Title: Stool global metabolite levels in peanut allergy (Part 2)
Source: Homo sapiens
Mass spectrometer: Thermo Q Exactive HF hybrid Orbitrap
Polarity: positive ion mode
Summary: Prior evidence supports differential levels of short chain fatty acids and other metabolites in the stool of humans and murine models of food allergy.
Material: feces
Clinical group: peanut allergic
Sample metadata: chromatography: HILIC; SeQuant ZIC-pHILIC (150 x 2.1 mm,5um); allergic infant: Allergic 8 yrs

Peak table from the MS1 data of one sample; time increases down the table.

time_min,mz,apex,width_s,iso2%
6.42,158.0967,1.9e5,17,-
6.42,236.0925,1.7e5,28,-
6.42,190.0713,1.6e5,20,-
6.42,215.0917,1.5e5,24,-
6.42,139.0182,1.5e5,24,-
6.42,243.1044,1.4e5,12,-
6.42,211.1082,1.2e5,24,-
6.42,282.1432,1.2e5,16,-
6.42,321.1463,1.1e5,17,-
6.45,180.1022,5.7e5,30,-
6.45,189.0761,5.0e5,19,-
6.45,229.0410,3.8e5,13,-
6.45,198.0764,3.6e5,52,-
6.45,218.1026,3.4e5,28,-
6.45,302.1612,2.8e5,22,-
6.45,225.1238,2.3e5,13,-
6.45,218.0849,2.3e5,19,-
6.45,285.1346,2.1e5,19,-
6.45,260.0911,1.9e5,23,-
6.45,231.0512,1.4e5,21,-
6.45,213.1072,1.3e5,17,-
6.45,245.1013,1.3e5,7,-
6.45,316.1403,1.3e5,29,-
6.45,163.0969,1.2e5,24,-
6.45,332.1355,1.2e5,16,-
6.45,321.1433,1.1e5,30,-
6.45,126.0666,1.1e5,16,-
6.47,150.1129,3.0e5,5,-
6.47,229.0399,2.2e5,19,-
6.47,245.0946,2.1e5,23,-
6.47,187.1077,1.8e5,20,-
6.47,209.1213,1.8e5,24,-
6.47,285.1318,1.7e5,24,-
6.47,269.1141,1.6e5,47,-
6.47,130.1229,1.5e5,21,-
6.47,322.1511,1.5e5,26,-
6.47,178.0865,1.3e5,17,-
6.47,195.1130,1.3e5,21,-
6.49,248.1482,3.4e5,23,-
6.49,248.1502,3.4e5,22,-
6.49,198.1339,3.0e5,20,-
6.49,216.0872,2.9e5,27,-
6.49,267.1213,2.7e5,26,-
6.49,267.1239,2.3e5,17,-
6.49,379.2974,2.2e5,52,-
6.49,125.0711,2.1e5,14,-
6.49,232.0865,2.0e5,17,-
6.49,266.1233,1.4e5,36,-
6.49,332.1332,1.2e5,39,-
6.49,307.1149,1.1e5,4,-
6.52,237.0854,2.6e5,18,-
6.52,69.0343,2.6e5,20,-
6.52,147.0655,2.2e5,10,-
6.52,264.0989,1.9e5,20,-
6.52,290.1217,1.6e5,64,-
6.52,241.1183,1.2e5,20,-
6.52,233.1130,1.1e5,21,-
6.54,184.0606,4.6e5,23,-
6.54,131.0706,4.4e5,14,-
6.54,214.0908,3.1e5,44,-
6.54,132.1022,3.1e5,29,-
6.54,258.1459,2.5e5,23,-
6.54,165.0549,2.0e5,17,-
6.54,149.0925,1.3e5,14,-
6.54,170.5457,1.3e5,11,-
6.54,295.1385,1.2e5,14,-
6.54,193.0979,1.1e5,10,-
6.54,268.1271,1.1e5,15,-
6.56,171.0355,6.9e5,11,-
6.56,302.1582,3.6e5,19,-
6.56,196.0606,3.3e5,15,-
6.56,237.0878,3.0e5,11,-
6.56,183.0765,2.9e5,17,-
6.56,224.0925,2.7e5,20,-
6.56,260.0929,2.3e5,11,-
6.56,234.0966,2.3e5,21,-
6.56,238.1084,2.1e5,37,-
6.56,216.1231,2.1e5,35,-
6.56,253.1193,1.9e5,55,-
6.56,158.0969,1.6e5,14,-
6.56,112.0398,1.5e5,12,-
6.56,182.1106,1.3e5,19,-
6.56,152.0711,1.2e5,32,-
6.56,349.1598,1.2e5,21,-
6.56,193.0974,1.2e5,31,-
6.56,153.0549,1.1e5,7,-
6.56,180.1597,1.1e5,16,-
6.56,172.1528,1.1e5,8,-
6.58,192.0657,3.1e5,18,-
6.58,216.1240,2.4e5,20,-
6.58,158.1180,2.2e5,26,-
6.58,255.1461,2.1e5,18,-
6.58,125.0717,1.9e5,20,-
6.58,159.0769,1.9e5,24,-
6.58,234.0982,1.8e5,17,-
6.58,225.1239,1.1e5,20,-
6.60,200.1030,6.3e5,33,-
6.60,214.1076,5.7e5,32,-
6.60,171.0363,5.4e5,7,-
6.60,268.1188,3.5e5,24,-
6.60,147.0657,2.0e5,9,-
6.60,269.1119,1.9e5,34,-
6.60,290.1244,1.8e5,70,-
6.60,264.0967,1.7e5,20,-
6.60,256.1279,1.7e5,19,-
6.60,304.1380,1.6e5,28,-
6.60,158.0564,1.6e5,15,-
6.60,170.9955,1.4e5,19,-
6.60,257.1141,1.3e5,14,-
6.60,253.0922,1.3e5,21,-
6.60,261.0963,1.2e5,12,-
6.63,214.1193,3.1e5,22,-
6.63,199.0716,2.6e5,13,-
6.63,300.3438,2.0e5,10,-
6.63,164.0709,1.5e5,16,-
6.63,284.1251,1.1e5,36,-
6.65,242.1028,7.6e5,6,-
6.65,268.1167,3.8e5,36,-
6.65,167.0700,2.9e5,15,-
6.65,296.1113,2.4e5,25,-
6.65,90.0556,2.3e5,23,-
6.65,258.1436,2.2e5,22,-
6.65,289.0910,2.2e5,28,-
6.65,201.0876,2.1e5,13,-
6.65,255.1439,2.0e5,20,-
6.65,111.0445,1.9e5,11,-
6.65,322.1480,1.8e5,32,-
6.65,237.1592,1.7e5,16,-
6.65,203.1109,1.5e5,25,-
6.65,192.0874,1.3e5,13,-
6.65,205.1183,1.3e5,16,-
6.65,238.0707,1.3e5,15,-
6.65,275.1593,1.3e5,15,-
6.65,209.1030,1.2e5,9,-
6.65,102.0556,1.2e5,7,-
6.65,284.1228,1.2e5,33,-
6.65,296.1353,1.1e5,16,-
6.67,165.0583,4.5e5,18,-
6.67,218.1025,3.7e5,29,-
6.67,110.0604,3.6e5,10,-
6.67,185.0924,3.6e5,19,-
6.67,226.1076,2.8e5,27,-
6.67,296.1141,2.8e5,23,-
6.67,214.1184,2.6e5,25,-
6.67,213.1235,2.4e5,12,-
6.67,234.0774,1.6e5,43,-
6.67,316.1373,1.4e5,42,-
6.67,349.1622,1.3e5,12,-
6.67,198.1125,1.2e5,18,-
6.70,171.0370,5.2e5,12,-
6.70,175.1077,2.5e5,12,-
6.70,147.0478,1.8e5,12,-
6.70,146.9809,1.8e5,12,-
6.70,171.6096,1.5e5,22,-
6.70,264.1079,1.4e5,15,-
6.70,100.1127,1.2e5,58,-
6.70,189.0760,1.1e5,9,-
6.70,236.0587,1.1e5,13,-
6.73,173.0921,6.4e5,20,-
6.73,141.0959,5.4e5,6,-
6.73,155.0706,3.2e5,19,-
6.73,206.1386,1.7e5,16,-
6.73,182.1024,1.6e5,12,-
6.73,170.5457,1.6e5,8,-
6.73,183.1130,1.4e5,22,-
6.73,269.1490,1.1e5,11,-
6.73,240.0969,1.1e5,30,-
6.75,141.0348,6.4e5,8,-
6.75,185.1110,4.9e5,18,-
6.75,234.1345,4.0e5,10,-
6.75,271.1410,1.2e5,6,-
6.78,284.1341,4.7e5,21,-
6.78,237.1609,2.2e5,9,-
6.78,270.1322,1.9e5,39,-
6.78,256.1300,1.8e5,25,-
6.78,246.0983,1.4e5,9,-
6.78,245.1487,1.4e5,16,-
6.78,133.0692,1.3e5,13,-
6.78,218.1393,1.2e5,12,-
6.80,228.0987,6.3e5,21,-
6.80,216.1061,1.9e5,22,-
6.80,177.0957,1.6e5,16,-
6.80,241.0817,1.5e5,16,-
6.80,635.3121,1.4e5,7,-
6.80,289.2110,1.4e5,11,-
6.80,297.1458,1.3e5,15,-
6.80,210.0765,1.2e5,28,-
6.80,141.0441,1.1e5,6,-
6.83,228.0970,6.6e5,21,-
6.83,144.9823,5.6e5,65,-
6.83,253.0629,4.1e5,16,-
6.83,257.1483,3.5e5,19,-
6.83,231.1348,3.0e5,25,-
6.83,247.1088,2.3e5,6,-
6.83,280.1400,2.3e5,23,-
6.83,258.0943,2.1e5,22,-
6.83,163.1080,2.1e5,23,-
6.83,297.1430,1.9e5,13,-
6.83,199.1082,1.7e5,39,-
6.83,228.1227,1.7e5,22,-
